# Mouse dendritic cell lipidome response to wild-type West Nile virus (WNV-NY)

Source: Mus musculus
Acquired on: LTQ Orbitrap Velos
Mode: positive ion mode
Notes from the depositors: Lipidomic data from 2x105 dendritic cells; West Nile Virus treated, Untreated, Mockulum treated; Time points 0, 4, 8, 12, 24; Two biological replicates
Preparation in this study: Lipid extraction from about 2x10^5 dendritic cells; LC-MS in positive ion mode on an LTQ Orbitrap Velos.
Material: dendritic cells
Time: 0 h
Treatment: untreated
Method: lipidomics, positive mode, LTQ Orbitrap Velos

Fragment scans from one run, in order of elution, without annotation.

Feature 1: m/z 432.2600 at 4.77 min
#mz Height
159.036 29
187.128 25
215.103 110
223.071 115
227.029 26
245.026 128
279.122 319
321.003 344
335.234 25
377.095 1000
377.861 25
387.186 151

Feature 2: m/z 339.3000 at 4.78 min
#mz Height
114.032 194
131.973 197
168.176 1000
168.206 201
195.010 251
218.867 171
256.956 181
275.120 256
299.218 240

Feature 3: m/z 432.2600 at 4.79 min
#mz Height
187.039 21
215.140 93
222.960 82
227.012 23
244.959 156
271.207 23
279.068 339
320.983 434
377.051 1000
387.193 206

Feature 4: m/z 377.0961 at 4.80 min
#mz Height
91.055 66
98.986 6
105.071 7
147.022 5
151.017 25
159.022 16
159.082 17
163.018 32
181.028 28
215.145 12
223.054 90
226.989 23
241.065 16
245.000 99
279.117 13
297.130 7
321.032 192
345.171 33
359.187 24
377.096 1000

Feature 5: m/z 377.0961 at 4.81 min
#mz Height
83.075 33
172.216 23
215.212 64
223.131 141
227.085 40
245.120 27
270.111 50
279.061 356
313.216 32
321.022 1000
322.055 42
332.350 35
345.222 152
359.330 191

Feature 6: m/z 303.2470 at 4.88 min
#mz Height
173.122 75
175.085 84
177.086 53
187.223 122
191.115 62
193.179 77
229.239 51
231.150 99
233.245 50
238.237 58
242.263 120
243.196 157
243.945 51
247.209 218
257.229 323
258.273 72
261.205 47
263.144 73
271.175 61
275.315 222
285.247 1000
286.288 629

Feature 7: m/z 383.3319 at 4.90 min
#mz Height
221.078 43
253.930 47
259.213 50
267.132 53
278.264 361
281.764 91
293.140 71
297.267 52
307.206 51
311.205 146
324.308 49
325.198 197
327.127 199
337.268 54
338.319 207
341.268 71
347.141 76
349.129 54
351.223 239
355.334 119
365.354 1000
366.279 158

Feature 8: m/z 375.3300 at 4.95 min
#mz Height
108.046 95
108.074 43
109.102 516
137.097 62
155.108 1000
155.164 45
172.135 333
173.119 459
253.158 49
255.924 63
308.879 44
319.109 55
343.112 289

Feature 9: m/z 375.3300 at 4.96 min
#mz Height
109.089 23
155.057 238
172.124 1000
319.132 22
330.222 725
357.282 67

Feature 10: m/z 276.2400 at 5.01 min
#mz Height
105.071 74
107.087 46
119.087 48
121.103 114
133.103 67
135.118 205
145.103 53
147.118 146
149.134 194
159.119 84
161.134 342
163.150 97
171.119 41
173.134 48
175.150 261
176.021 44
177.129 47
185.135 65
217.197 79
231.213 96
241.198 409
259.209 1000

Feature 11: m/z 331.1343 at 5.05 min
#mz Height
83.070 106
101.048 41
174.976 674
181.003 67
227.017 98
231.038 433
275.032 1000
275.777 21
313.100 28

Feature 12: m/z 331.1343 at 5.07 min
#mz Height
83.068 108
101.052 45
174.957 679
180.974 70
226.994 102
231.016 407
275.016 1000
301.077 21
313.097 24

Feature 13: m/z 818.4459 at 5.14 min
#mz Height
193.175 526
362.840 572
386.000 545
391.214 306
477.365 465
522.389 637
613.101 544
626.380 248
662.385 391
671.205 310
686.172 633
725.184 215
733.307 577
736.359 371
755.184 339
761.988 367
765.622 300
773.600 250
788.712 308
800.556 1000
801.336 988
802.344 637

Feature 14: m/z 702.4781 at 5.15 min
#mz Height
245.799 31
281.281 32
298.323 272
316.237 1000
317.022 31
340.020 61
387.290 168
410.148 33
417.297 44
486.842 32
613.168 56
617.091 71
628.356 33
639.019 66
639.869 103
642.242 87
660.401 59
666.531 48
667.548 72
684.565 35
685.626 89
693.937 53

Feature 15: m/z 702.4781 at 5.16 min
#mz Height
263.327 25
281.262 50
298.278 282
316.205 1000
316.888 28
331.196 77
387.177 358
409.164 61
412.338 29
443.396 39
500.901 166
603.426 27
640.485 28
642.214 130
660.456 111
666.845 27
667.485 94
673.249 30
684.359 137
685.491 87
693.119 41
697.165 25

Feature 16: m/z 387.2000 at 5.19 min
#mz Height
101.061 21
175.017 106
231.080 74
275.071 80
331.134 1000
387.197 132

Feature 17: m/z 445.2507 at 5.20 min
#mz Height
93.035 47
108.959 73
172.119 250
177.090 189
194.032 68
235.187 115
247.214 121
260.178 87
316.318 66
321.060 81
337.316 357
341.133 121
361.311 270
399.172 165
400.213 56
410.356 127
427.421 55
429.166 1000
429.864 175

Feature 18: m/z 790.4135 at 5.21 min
#mz Height
275.337 72
287.030 143
403.223 196
411.234 192
452.497 235
473.329 141
474.350 474
475.174 267
519.905 267
575.286 275
584.445 141
591.032 104
679.726 178
687.535 142
691.588 110
716.640 207
736.182 93
748.382 179
755.661 181
758.587 317
772.362 1000
773.495 670

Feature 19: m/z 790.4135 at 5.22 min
#mz Height
284.894 194
324.155 241
475.369 191
577.839 271
605.779 131
620.405 336
637.447 341
646.229 425
683.377 161
691.461 319
696.549 78
719.379 146
727.595 421
730.469 438
745.078 212
755.526 389
772.687 1000
773.598 324
774.314 138
777.300 194

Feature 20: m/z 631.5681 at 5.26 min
#mz Height
245.289 159
316.251 343
333.870 98
399.286 68
409.176 70
416.226 82
431.265 75
533.091 74
546.441 78
566.908 84
568.590 131
569.343 141
573.257 101
575.631 62
581.328 61
595.751 95
596.567 143
599.363 64
613.353 414
614.486 1000
615.370 200
620.970 70

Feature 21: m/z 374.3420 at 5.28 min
#mz Height
153.091 126
255.141 176
268.254 88
274.213 83
275.265 150
276.232 306
293.251 259
294.154 177
297.059 345
303.208 120
311.285 559
318.305 204
319.258 168
320.285 86
325.217 141
328.391 244
329.287 1000
339.259 122
342.207 317
356.401 971
357.234 647
358.123 375

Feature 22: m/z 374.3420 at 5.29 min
#mz Height
180.092 90
259.254 136
270.262 119
272.235 142
276.141 217
293.291 336
297.291 332
301.217 121
302.164 113
311.258 383
314.331 155
318.149 146
319.196 129
328.390 114
329.222 1000
336.375 149
338.671 163
342.192 265
352.311 188
356.309 764
357.299 507
358.305 473

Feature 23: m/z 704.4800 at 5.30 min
#mz Height
264.213 154
283.275 156
298.339 108
299.272 301
316.284 892
317.273 421
318.304 931
349.158 143
371.406 135
388.252 285
409.201 99
503.513 134
537.288 132
590.105 100
614.361 118
623.494 134
641.531 114
662.002 135
669.582 147
676.506 273
686.641 839
687.533 1000

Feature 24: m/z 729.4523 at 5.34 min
#mz Height
261.225 31
278.215 160
279.192 56
296.183 307
331.083 224
343.175 86
387.146 1000
409.189 34
664.405 46
710.950 24
711.608 58

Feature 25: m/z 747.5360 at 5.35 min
#mz Height
101.903 528
102.060 489
176.861 533
298.054 479
331.125 1000
386.427 499
389.150 605
423.094 607
423.949 588
514.543 526
516.971 510

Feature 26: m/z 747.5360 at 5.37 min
#mz Height
184.136 315
345.288 135
361.334 279
362.251 294
381.088 132
393.196 194
425.300 450
427.370 123
455.278 151
482.941 184
549.993 178
563.365 145
595.110 138
601.521 156
642.565 200
710.910 140
715.544 379
718.578 486
727.736 261
729.600 1000
730.633 620
738.777 366

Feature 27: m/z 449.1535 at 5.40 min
#mz Height
147.117 21
260.995 145
337.027 463
393.090 1000
449.154 249

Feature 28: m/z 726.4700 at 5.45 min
#mz Height
338.206 451
339.288 466
340.299 330
352.330 128
401.278 119
402.354 259
403.230 250
450.136 102
451.062 204
520.453 218
532.968 107
556.441 298
670.315 99
681.566 116
688.922 90
690.681 231
699.440 96
704.625 93
708.497 1000
709.339 324
717.906 131
720.140 260

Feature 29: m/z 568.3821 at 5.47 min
#mz Height
182.153 1000
264.194 39
316.271 39
338.409 30
422.361 29
468.418 29
481.270 29
482.157 42
483.330 60
503.095 69
505.437 31
522.473 33
524.567 32
527.348 50
533.466 40
535.459 41
536.254 98
550.462 367
551.353 136
552.285 35
558.875 37
560.464 34

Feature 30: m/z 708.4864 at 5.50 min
#mz Height
322.263 1000
322.987 36
338.222 30
499.354 23
607.491 25
618.974 35
630.232 46
645.417 37
663.459 567
664.384 38
665.250 22
667.318 35
670.620 58
690.231 120
691.404 120

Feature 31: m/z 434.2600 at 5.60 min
#mz Height
216.181 27
245.068 32
279.087 40
280.139 71
320.992 58
322.006 78
377.101 96
378.097 245
388.175 181
389.189 1000

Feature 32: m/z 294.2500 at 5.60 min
#mz Height
137.061 59
149.134 28
165.129 24
167.145 71
179.145 26
231.213 31
241.198 35
249.224 68
259.208 99
276.236 41
277.219 1000

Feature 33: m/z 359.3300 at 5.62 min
#mz Height
93.993 99
116.054 396
122.009 92
187.172 85
289.324 100
324.033 88
341.152 132
341.215 1000

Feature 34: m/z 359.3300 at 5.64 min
#mz Height
156.173 34
278.200 50
287.184 28
296.253 300
313.344 65
314.286 1000
317.066 25
327.314 32
341.245 247
342.224 44
359.330 23

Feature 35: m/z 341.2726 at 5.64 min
#mz Height
95.087 296
97.102 154
109.102 285
111.082 109
121.102 223
123.118 188
125.097 167
133.103 111
135.118 299
139.113 241
149.134 253
153.129 207
167.145 164
205.197 569
215.182 122
223.208 505
233.192 104
251.203 335
269.214 446
287.225 1000
323.261 116
341.273 294

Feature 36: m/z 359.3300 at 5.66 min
#mz Height
156.145 37
278.290 62
296.265 398
314.281 1000
341.257 209
342.268 39

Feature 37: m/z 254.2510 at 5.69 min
#mz Height
95.087 52
97.102 112
100.077 53
109.102 58
111.082 46
111.118 48
114.093 102
121.103 61
123.118 62
125.097 43
128.108 77
135.118 88
137.134 40
139.113 42
142.124 54
149.134 84
156.140 41
163.150 66
170.156 36
219.213 309
237.224 270
254.251 1000

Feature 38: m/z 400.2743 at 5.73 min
#mz Height
100.969 58
199.076 90
200.108 61
221.123 73
241.181 56
256.201 72
267.130 218
283.273 53
299.152 320
300.162 605
308.312 89
323.219 1000
337.367 648
341.195 69
344.342 53
354.301 48
355.212 774
364.315 87
365.111 73
368.277 906
382.262 894
383.243 332

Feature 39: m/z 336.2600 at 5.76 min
#mz Height
163.054 36
166.155 78
178.124 43
180.113 42
194.101 43
208.111 65
223.196 38
247.173 38
264.049 43
278.291 78
280.185 87
283.254 46
291.196 265
293.198 55
294.244 40
301.207 88
304.155 212
307.223 42
308.156 38
317.295 181
318.257 1000
319.273 505

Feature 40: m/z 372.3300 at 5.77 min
#mz Height
95.109 123
141.058 130
147.060 63
158.078 484
259.161 126
260.272 164
296.212 79
299.281 104
300.043 80
309.254 333
317.057 306
323.199 409
327.284 1000
330.249 155
334.399 102
336.295 298
337.345 142
354.282 875
355.204 919
356.000 723
357.022 63
363.278 64

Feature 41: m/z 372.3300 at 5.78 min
#mz Height
95.074 127
141.012 95
158.176 351
227.236 76
242.193 144
243.035 101
259.212 77
260.226 102
267.244 90
295.225 80
309.271 352
314.265 108
317.226 208
323.241 236
326.263 239
327.194 1000
329.987 164
336.345 401
340.252 94
354.173 688
355.322 779
356.130 479

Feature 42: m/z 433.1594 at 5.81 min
#mz Height
91.055 7
98.985 14
147.118 84
151.017 9
159.021 6
161.134 8
163.017 11
189.166 15
215.145 18
223.054 24
226.990 9
245.000 172
279.117 29
321.032 65
331.134 23
332.138 46
341.095 20
377.096 106
388.201 36
401.117 12
419.128 20
433.159 1000

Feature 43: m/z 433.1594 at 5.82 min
#mz Height
159.143 28
187.185 24
215.143 87
223.016 120
225.168 28
226.998 23
244.988 122
271.265 25
279.118 334
321.051 364
335.204 70
377.118 954
378.160 31
387.262 253
388.219 1000
389.203 22
401.156 27
415.278 33

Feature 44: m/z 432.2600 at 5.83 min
#mz Height
147.118 25
245.000 39
321.031 27
331.134 801
341.095 32
377.095 62
387.197 1000
401.120 36
419.129 66

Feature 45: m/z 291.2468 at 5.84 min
#mz Height
149.124 48
151.073 105
161.062 50
178.908 66
193.237 297
203.177 81
205.128 81
207.069 59
215.136 52
217.075 49
221.242 55
231.095 91
235.167 134
245.213 200
247.305 61
249.218 86
255.302 200
256.210 99
259.006 141
263.167 173
273.160 1000
274.168 703

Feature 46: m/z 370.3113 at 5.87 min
#mz Height
95.058 174
100.043 190
142.125 397
175.137 207
203.158 187
290.847 215
295.290 184
328.084 1000
334.240 427

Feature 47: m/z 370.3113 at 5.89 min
#mz Height
195.063 107
198.161 94
211.136 126
279.255 89
282.251 76
293.174 94
294.262 279
296.113 384
307.343 478
312.235 462
324.293 97
325.291 1000
327.261 77
328.113 210
328.892 77
334.212 423
335.221 164
338.204 216
342.259 117
352.228 952
353.258 512
360.911 87

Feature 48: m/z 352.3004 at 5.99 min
#mz Height
94.027 116
108.044 33
122.059 52
123.067 35
123.102 36
124.160 29
136.074 139
151.098 57
165.114 1000
166.085 131
194.117 253
195.125 121
224.128 408
242.754 37
244.012 34
282.163 94
307.204 62
320.146 29
335.200 560
343.055 31

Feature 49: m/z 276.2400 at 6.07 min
#mz Height
95.086 35
105.071 58
107.087 58
119.087 47
121.102 97
133.103 63
135.118 165
145.103 41
147.118 142
149.134 159
159.119 67
161.134 303
163.150 103
171.119 36
173.135 47
175.150 316
185.135 42
194.156 36
217.197 98
231.213 116
241.198 373
259.208 1000

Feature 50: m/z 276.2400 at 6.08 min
#mz Height
135.118 27
149.152 34
161.067 72
163.104 35
175.095 72
231.228 31
241.161 256
258.224 103
259.193 1000

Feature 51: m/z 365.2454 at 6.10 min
#mz Height
220.133 149
234.149 227
264.160 25
318.244 1000
334.239 256

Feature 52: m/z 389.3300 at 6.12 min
#mz Height
102.007 38
121.102 54
135.946 39
187.114 153
232.086 51
262.225 76
280.239 68
289.329 41
297.262 83
332.138 244
333.139 1000
343.267 196
371.267 53

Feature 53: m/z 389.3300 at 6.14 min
#mz Height
278.250 181
279.253 947
295.252 83
296.277 197
297.259 1000
313.320 34
325.250 25
326.212 47
332.138 52
333.153 149
343.195 224
344.211 412
344.925 23
371.194 38

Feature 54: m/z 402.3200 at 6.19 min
#mz Height
199.134 77
215.089 76
269.241 97
278.247 265
283.322 100
296.177 315
312.206 118
315.354 240
320.240 86
325.213 341
339.238 1000
340.090 101
343.300 225
344.253 69
357.280 661
359.141 68
367.319 77
370.204 257
374.089 123
384.261 600
385.283 507
388.089 70

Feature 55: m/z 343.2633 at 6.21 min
#mz Height
95.087 118
97.102 92
107.086 89
109.102 219
121.103 181
126.129 91
135.119 113
149.134 94
180.141 191
182.120 219
217.144 122
235.081 92
271.219 136
277.221 123
289.230 376
297.224 134
297.260 192
311.130 186
313.009 197
325.045 139
325.219 250
343.264 1000

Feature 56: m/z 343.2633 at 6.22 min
#mz Height
171.203 55
178.111 51
180.220 63
182.056 62
195.137 1000
199.073 56
208.097 207
240.278 62
243.045 116
269.189 59
270.279 59
271.152 240
289.226 46
290.256 222
294.272 415
295.233 68
297.184 114
298.312 71
311.161 76
313.026 86
325.260 894
326.131 57

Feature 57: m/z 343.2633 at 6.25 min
#mz Height
153.069 61
178.076 42
180.150 83
182.106 34
195.094 1000
199.163 39
208.023 247
225.059 31
243.132 87
270.180 65
271.224 111
277.214 56
290.165 151
294.263 391
295.224 74
297.252 76
298.283 44
307.333 36
311.095 57
313.124 60
325.204 744
326.239 37

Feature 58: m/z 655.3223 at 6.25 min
#mz Height
181.028 60
283.112 74
313.123 203
369.186 403
487.132 83
543.196 756
599.259 1000
655.321 383

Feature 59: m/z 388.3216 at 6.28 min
#mz Height
95.086 47
109.102 61
115.852 27
124.968 26
161.134 30
175.017 90
176.020 44
176.133 26
177.164 30
231.082 43
232.081 44
235.048 28
243.213 112
261.224 237
274.839 26
275.072 31
277.221 54
278.251 133
279.235 266
296.260 72
331.133 265
332.137 1000

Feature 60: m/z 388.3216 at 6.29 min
#mz Height
278.209 779
294.230 76
295.254 25
296.242 1000
312.229 27
325.187 96
331.151 62
332.121 227
343.246 705

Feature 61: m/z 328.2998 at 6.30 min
#mz Height
95.086 196
98.985 330
116.054 1000
118.046 167
154.088 440
173.135 313
174.138 440
192.149 364
210.159 297
213.766 188
244.061 315
252.054 187
258.301 171
292.230 334

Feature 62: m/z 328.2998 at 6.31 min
#mz Height
175.143 34
210.172 41
216.206 39
226.172 68
238.242 65
244.047 48
250.922 237
252.041 96
252.987 368
254.110 31
256.233 36
257.199 24
265.302 47
268.127 66
269.257 30
283.286 191
292.287 260
293.160 143
296.174 76
310.250 1000
311.159 410
319.345 25

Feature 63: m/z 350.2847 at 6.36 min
#mz Height
117.872 247
151.098 1000
177.060 289
222.114 321
315.235 418
333.240 387
